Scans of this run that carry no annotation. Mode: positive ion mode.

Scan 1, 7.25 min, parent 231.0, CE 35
82.4, 113
104.5, 65
128.1, 72
140.3, 92
142.3, 147
150.4, 81
155.2, 87
166.3, 194
171.2, 99
185.2, 92
187.0, 139
196.2, 241
199.3, 126
203.3, 231
212.4, 999
213.3, 308
214.2, 238
222.3, 117

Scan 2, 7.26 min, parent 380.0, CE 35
310.1, 26
311.9, 999

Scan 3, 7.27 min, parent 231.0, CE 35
104.6, 139
109.3, 220
116.2, 311
156.2, 181
157.4, 302
169.4, 55
184.1, 75
188.3, 288
190.1, 41
196.4, 165
213.2, 999
222.5, 196

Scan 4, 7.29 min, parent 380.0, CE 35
310.0, 35
311.1, 204
312.0, 999

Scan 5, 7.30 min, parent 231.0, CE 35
109.2, 75
116.1, 75
127.0, 159
128.1, 75
129.1, 82
138.3, 61
139.4, 115
142.0, 61
171.3, 62
174.1, 52
187.0, 93
199.1, 360
212.1, 147
212.8, 999
213.5, 258
214.1, 171
222.6, 253

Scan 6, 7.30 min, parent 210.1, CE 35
175.0, 60
193.0, 999

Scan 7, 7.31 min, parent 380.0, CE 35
311.4, 108
312.0, 999

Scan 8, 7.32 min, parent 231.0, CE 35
115.2, 44
116.3, 234
137.1, 54
147.3, 59
157.1, 143
171.1, 117
172.3, 238
184.4, 60
187.1, 236
194.7, 132
202.8, 164
213.3, 367
214.4, 999

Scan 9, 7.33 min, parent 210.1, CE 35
175.1, 59
192.9, 999

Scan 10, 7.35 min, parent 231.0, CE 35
116.4, 98
131.2, 161
132.4, 346
155.8, 298
171.2, 139
184.2, 143
185.2, 198
196.3, 100
199.1, 105
213.4, 999
214.4, 260

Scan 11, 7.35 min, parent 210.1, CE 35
175.0, 70
192.9, 999

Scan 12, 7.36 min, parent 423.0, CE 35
231.1, 124
236.9, 12
298.9, 28
317.0, 92
319.0, 20
327.0, 92
343.0, 47
347.8, 19
361.0, 100
387.0, 23
405.0, 999

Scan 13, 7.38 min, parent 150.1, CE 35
56.3, 10
102.4, 10
104.3, 323
133.2, 999

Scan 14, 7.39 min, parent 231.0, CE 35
85.4, 231
99.4, 91
117.2, 114
132.5, 142
157.3, 203
171.0, 84
184.0, 220
185.1, 603
212.0, 155
213.1, 892
214.1, 999

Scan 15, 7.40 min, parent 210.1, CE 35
175.1, 65
192.9, 999

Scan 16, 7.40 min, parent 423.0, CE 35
187.2, 12
231.0, 204
254.8, 13
260.4, 10
293.4, 14
299.0, 24
317.0, 100
327.2, 83
342.9, 53
361.0, 87
379.1, 13
386.9, 39
404.9, 999

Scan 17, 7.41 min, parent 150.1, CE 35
104.2, 324
133.1, 999

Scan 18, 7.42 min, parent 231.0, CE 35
160.2, 861
161.2, 268
171.0, 950
186.9, 794
196.4, 299
213.3, 999
214.4, 730

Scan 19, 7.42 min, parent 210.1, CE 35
175.1, 58
192.9, 999

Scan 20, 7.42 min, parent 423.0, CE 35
231.1, 183
298.9, 25
317.0, 84
319.2, 13
327.2, 65
342.8, 40
347.9, 15
360.9, 85
377.2, 13
387.1, 23
404.9, 999

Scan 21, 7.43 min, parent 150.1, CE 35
102.3, 12
104.2, 330
133.2, 999

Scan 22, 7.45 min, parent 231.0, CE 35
184.2, 630
212.1, 796
213.0, 456
213.6, 999

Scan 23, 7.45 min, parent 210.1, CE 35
175.1, 59
192.9, 999

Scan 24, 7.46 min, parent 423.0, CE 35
231.1, 278
299.1, 17
316.9, 105
327.1, 103
331.3, 12
343.0, 35
348.2, 13
361.0, 75
386.9, 33
404.9, 999

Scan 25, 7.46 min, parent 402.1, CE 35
149.5, 155
205.2, 244
227.1, 221
251.3, 236
256.1, 145
276.2, 537
287.1, 170
299.9, 233
304.2, 134
304.9, 168
321.1, 999
344.2, 246
346.2, 367
353.5, 191
360.1, 387
371.1, 138
383.3, 175
384.6, 142

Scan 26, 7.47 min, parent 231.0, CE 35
144.0, 764
167.3, 358
180.0, 999
187.1, 865
212.9, 764

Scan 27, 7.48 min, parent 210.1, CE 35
175.1, 60
193.0, 999

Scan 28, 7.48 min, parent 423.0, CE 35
231.0, 262
289.3, 11
293.1, 12
298.3, 12
317.0, 107
319.1, 20
325.1, 11
327.1, 59
343.0, 29
348.1, 13
361.0, 71
387.0, 29
405.0, 999
406.8, 11

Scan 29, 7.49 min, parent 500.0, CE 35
148.3, 432
163.3, 999
181.2, 142
195.3, 206
228.3, 206
276.8, 172
307.8, 465
354.4, 252
366.1, 908
370.2, 177
401.8, 172
404.1, 704
439.2, 475
440.2, 597
481.7, 638
482.3, 483
483.1, 295

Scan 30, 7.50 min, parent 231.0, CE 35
128.3, 579
129.7, 330
136.3, 324
148.9, 104
187.0, 999
195.4, 250
199.0, 151
213.4, 361

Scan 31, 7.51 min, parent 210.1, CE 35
175.0, 66
193.0, 999

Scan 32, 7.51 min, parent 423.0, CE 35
231.0, 221
236.8, 11
255.1, 11
299.1, 23
317.0, 82
327.0, 99
348.1, 12
361.1, 73
387.1, 25
405.0, 999

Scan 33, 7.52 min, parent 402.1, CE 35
133.1, 448
148.9, 317
203.2, 404
205.1, 587
226.3, 514
232.6, 304
276.2, 609
283.4, 192
286.2, 999
289.5, 425
293.2, 212
314.2, 302
321.1, 281
335.8, 262
347.1, 324
355.5, 224
383.4, 227
384.1, 642

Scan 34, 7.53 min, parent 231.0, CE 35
130.3, 99
185.2, 999
195.2, 313
213.1, 447
214.2, 557

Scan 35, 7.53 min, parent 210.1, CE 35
175.0, 67
192.9, 999

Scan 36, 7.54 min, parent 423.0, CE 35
231.1, 180
298.9, 21
317.0, 91
327.1, 116
342.9, 28
361.1, 78
386.9, 20
405.0, 999

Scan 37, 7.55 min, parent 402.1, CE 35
204.3, 536
205.3, 999
210.5, 169
255.1, 252
261.4, 366
274.1, 305
276.2, 238
285.3, 118
286.2, 464
287.2, 220
288.1, 334
306.2, 202
340.4, 131
353.1, 317
357.2, 97
358.4, 170
377.2, 403
384.0, 987

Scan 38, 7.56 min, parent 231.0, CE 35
129.2, 981
174.2, 478
195.4, 477
213.2, 999
214.1, 575

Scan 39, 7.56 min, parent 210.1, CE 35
175.0, 60
192.9, 999

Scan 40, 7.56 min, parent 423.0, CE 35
231.1, 217
299.0, 28
317.1, 94
318.8, 18
327.1, 125
343.1, 23
348.1, 18
361.0, 97
379.1, 15
386.9, 79
395.2, 11
404.9, 999

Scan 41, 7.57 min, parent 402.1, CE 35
118.7, 121
149.3, 142
152.1, 216
195.1, 123
205.3, 400
255.4, 568
256.3, 237
261.5, 810
263.4, 150
273.2, 188
286.2, 153
290.8, 999
321.3, 754
330.6, 190
335.7, 121
351.7, 471
384.1, 943
385.2, 527

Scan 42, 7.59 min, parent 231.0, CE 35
211.9, 154
213.3, 999

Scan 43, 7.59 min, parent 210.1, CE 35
175.1, 61
192.9, 999

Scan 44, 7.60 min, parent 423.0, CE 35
231.1, 195
298.9, 30
317.0, 78
319.0, 17
327.1, 85
343.0, 55
361.0, 119
387.0, 24
404.4, 46
405.0, 999

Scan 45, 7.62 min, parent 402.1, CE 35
125.2, 100
175.6, 110
190.3, 129
205.0, 279
206.6, 103
210.2, 136
224.2, 82
240.1, 127
256.3, 136
271.1, 136
286.2, 200
299.9, 130
304.5, 204
312.2, 161
321.2, 999
340.4, 125
383.4, 153
384.3, 292

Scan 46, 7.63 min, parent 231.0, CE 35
109.3, 999
125.1, 431
159.1, 526
172.3, 509
214.3, 256

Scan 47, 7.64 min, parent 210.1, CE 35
175.1, 59
192.9, 999

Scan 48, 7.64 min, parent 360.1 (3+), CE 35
127.2, 59
145.2, 28
163.0, 75
180.2, 38
198.2, 50
258.6, 59
276.5, 30
288.3, 53
289.0, 180
306.8, 201
324.2, 370
324.9, 999
328.2, 56
341.4, 47
342.1, 134
342.9, 749
345.1, 103
346.1, 159

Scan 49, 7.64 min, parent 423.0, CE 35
231.1, 143
299.0, 23
316.9, 58
327.1, 94
343.0, 24
361.0, 91
387.1, 30
405.0, 999

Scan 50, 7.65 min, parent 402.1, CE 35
179.9, 107
190.2, 283
195.3, 179
205.2, 579
220.0, 190
256.4, 344
267.2, 63
270.3, 301
276.1, 999
280.1, 186
286.2, 108
287.2, 532
296.4, 739
301.0, 216
320.8, 891
353.2, 206
385.3, 290
393.1, 479

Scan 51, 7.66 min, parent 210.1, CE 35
175.0, 64
193.0, 999

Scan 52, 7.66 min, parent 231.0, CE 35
131.4, 155
135.0, 487
159.4, 706
171.2, 648
187.1, 824
199.0, 592
201.5, 376
212.3, 132
213.1, 999

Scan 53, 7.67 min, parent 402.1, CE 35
151.4, 403
158.1, 400
214.4, 209
231.0, 474
250.2, 343
269.3, 265
276.1, 999
286.9, 242
295.4, 205
304.3, 397
312.4, 310
321.2, 397
327.3, 218
365.4, 180
367.0, 450
374.2, 637
385.0, 431
402.2, 430

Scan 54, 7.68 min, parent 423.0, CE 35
229.2, 11
231.1, 148
298.9, 12
317.1, 92
327.0, 99
343.0, 25
361.0, 67
387.0, 54
405.0, 999

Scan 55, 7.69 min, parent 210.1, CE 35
175.0, 75
192.5, 178
193.1, 999

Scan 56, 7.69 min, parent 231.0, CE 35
139.4, 192
160.3, 488
188.1, 337
196.5, 92
213.3, 920
214.2, 999

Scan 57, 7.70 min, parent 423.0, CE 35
185.0, 11
231.1, 130
236.9, 13
272.8, 10
299.1, 21
316.9, 97
319.0, 20
327.1, 124
343.0, 53
361.0, 96
386.9, 46
404.9, 999

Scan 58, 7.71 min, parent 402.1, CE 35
205.1, 832
249.2, 193
276.1, 375
286.2, 284
291.3, 471
292.0, 461
304.3, 383
321.0, 416
330.9, 260
341.4, 194
356.7, 292
375.3, 128
383.3, 585
384.0, 181
384.9, 999
386.0, 326
387.3, 227
394.4, 192

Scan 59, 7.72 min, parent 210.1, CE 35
175.0, 60
192.9, 999

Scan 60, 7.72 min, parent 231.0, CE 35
97.3, 275
142.0, 332
192.1, 999
198.9, 202
213.4, 339

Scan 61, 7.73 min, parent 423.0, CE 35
185.1, 19
231.0, 138
249.0, 10
255.0, 15
291.0, 10
298.9, 11
317.0, 91
319.0, 24
327.0, 121
343.0, 33
360.9, 118
386.9, 34
404.9, 999

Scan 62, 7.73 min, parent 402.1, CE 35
140.5, 162
150.9, 85
195.2, 68
204.9, 227
225.1, 138
250.7, 98
261.2, 119
286.3, 517
304.2, 130
321.1, 999
328.2, 222
345.3, 96
379.1, 141
384.2, 390
385.1, 264

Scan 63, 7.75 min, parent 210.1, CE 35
175.1, 61
192.9, 999

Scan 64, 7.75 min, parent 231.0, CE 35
124.4, 714
189.5, 267
196.5, 963
202.4, 588
207.6, 999
212.0, 412
213.7, 606

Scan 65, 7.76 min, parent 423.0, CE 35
231.1, 105
317.0, 84
318.9, 15
327.0, 100
343.1, 34
361.0, 90
387.0, 39
404.9, 999

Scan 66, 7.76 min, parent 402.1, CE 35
135.4, 263
205.0, 153
253.0, 349
266.7, 416
268.0, 626
289.6, 141
290.7, 312
292.4, 186
302.2, 999
304.4, 416
307.2, 344
313.2, 141
320.9, 691
330.5, 214
360.2, 759
374.5, 568
383.9, 408
385.3, 280

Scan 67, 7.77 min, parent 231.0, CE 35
147.1, 145
149.2, 228
161.0, 284
178.4, 362
185.3, 441
186.3, 275
187.4, 218
188.1, 60
198.2, 111
202.3, 243
212.1, 194
213.1, 999
214.3, 291

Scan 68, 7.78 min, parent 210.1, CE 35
175.1, 56
192.9, 999

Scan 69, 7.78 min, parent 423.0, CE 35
231.0, 77
299.0, 16
316.9, 70
319.2, 12
327.1, 114
343.0, 34
361.1, 119
386.8, 24
404.9, 999

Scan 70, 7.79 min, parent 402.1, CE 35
195.2, 212
205.2, 301
250.0, 315
261.1, 643
274.5, 205
286.2, 459
299.3, 155
301.1, 510
304.4, 531
311.6, 459
321.1, 647
339.3, 147
357.4, 214
359.0, 445
366.2, 278
367.3, 171
373.3, 185
384.1, 999

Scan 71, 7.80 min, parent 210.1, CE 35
175.1, 69
192.9, 999

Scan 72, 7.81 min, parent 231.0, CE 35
81.2, 172
116.3, 226
143.2, 151
173.9, 764
186.1, 380
186.9, 150
212.3, 999
213.1, 507

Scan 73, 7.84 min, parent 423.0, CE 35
231.1, 105
298.9, 11
317.0, 100
319.0, 22
327.0, 99
342.9, 30
361.1, 87
387.0, 39
404.9, 999
405.9, 11

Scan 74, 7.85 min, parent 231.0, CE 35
137.2, 104
173.1, 187
175.2, 260
185.3, 580
202.3, 856
203.1, 999
207.2, 775
213.3, 511
